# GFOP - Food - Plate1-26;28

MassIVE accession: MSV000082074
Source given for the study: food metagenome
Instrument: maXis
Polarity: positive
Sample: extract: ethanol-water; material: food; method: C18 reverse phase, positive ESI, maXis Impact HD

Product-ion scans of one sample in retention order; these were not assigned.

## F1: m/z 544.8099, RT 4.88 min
86.0959 (12), 87.1012 (5), 145.0273 (42), 167.0806 (6), 177.0535 (100), 178.0576 (7), 185.0905 (10), 225.1212 (14), 243.1363 (6), 272.1326 (6), 367.2063 (5), 419.2087 (5)

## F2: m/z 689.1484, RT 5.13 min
145.0278 (7), 177.0531 (69), 178.0600 (5), 199.0353 (48), 200.0410 (5), 215.0134 (4), 319.0352 (6), 337.0526 (100), 338.0529 (16), 339.0608 (5), 391.0596 (5), 495.0824 (6), 513.1002 (88), 514.1028 (24), 515.1063 (4), 689.1465 (26)

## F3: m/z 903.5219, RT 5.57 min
86.0967 (23), 120.0789 (8), 167.0817 (11), 177.0532 (9), 185.0901 (31), 186.0964 (5), 225.1211 (29), 226.1256 (5), 233.1594 (7), 243.1324 (55), 244.1384 (6), 251.1363 (12), 252.1699 (14), 270.1801 (12), 280.1664 (48), 281.1670 (12), 298.1756 (59), 299.1778 (6), 328.2210 (23), 329.2283 (6), 356.2171 (92), 357.2142 (14), 364.2268 (6), 417.2477 (22), 427.2316 (8), 445.2429 (32), 446.2503 (11), 453.2853 (6), 522.2912 (13), 548.3058 (100), 549.3102 (30), 550.3162 (6), 635.3799 (19), 636.3778 (6), 800.4488 (6)

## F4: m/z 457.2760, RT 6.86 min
185.0414 (24), 203.0498 (23), 295.2212 (9), 313.2736 (38), 314.2750 (9), 455.2445 (5), 457.2768 (100)

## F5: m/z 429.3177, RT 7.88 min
311.2896 (4), 429.3183 (100)

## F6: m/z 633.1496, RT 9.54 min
223.0609 (9), 225.0556 (6), 227.0415 (4), 285.0094 (4), 287.0060 (5), 299.0636 (9), 300.0675 (4), 301.0590 (9), 302.0576 (3), 355.0682 (7), 356.0681 (7), 357.0726 (15), 358.0717 (4), 359.0256 (4), 360.0261 (3), 365.1094 (3), 371.0938 (4), 373.0930 (3), 633.1517 (100)

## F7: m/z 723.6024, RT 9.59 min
723.4570 (1), 723.6019 (100)

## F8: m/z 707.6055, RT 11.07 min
203.0527 (1), 365.1031 (2), 705.4940 (1), 705.5970 (2), 707.6075 (100)

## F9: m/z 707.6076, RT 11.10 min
203.0532 (1), 365.1062 (2), 705.4828 (1), 705.5950 (11), 707.6068 (100)

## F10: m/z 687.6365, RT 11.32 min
197.0782 (2), 365.1066 (4), 685.4324 (17), 685.6191 (9), 687.6404 (100)

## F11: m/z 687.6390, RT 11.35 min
365.1142 (2), 685.4367 (19), 685.6215 (6), 687.6403 (100)

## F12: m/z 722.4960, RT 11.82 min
495.2656 (11), 551.3310 (10), 552.3307 (5), 607.3890 (11), 663.4589 (7), 685.4369 (100), 686.4402 (26)
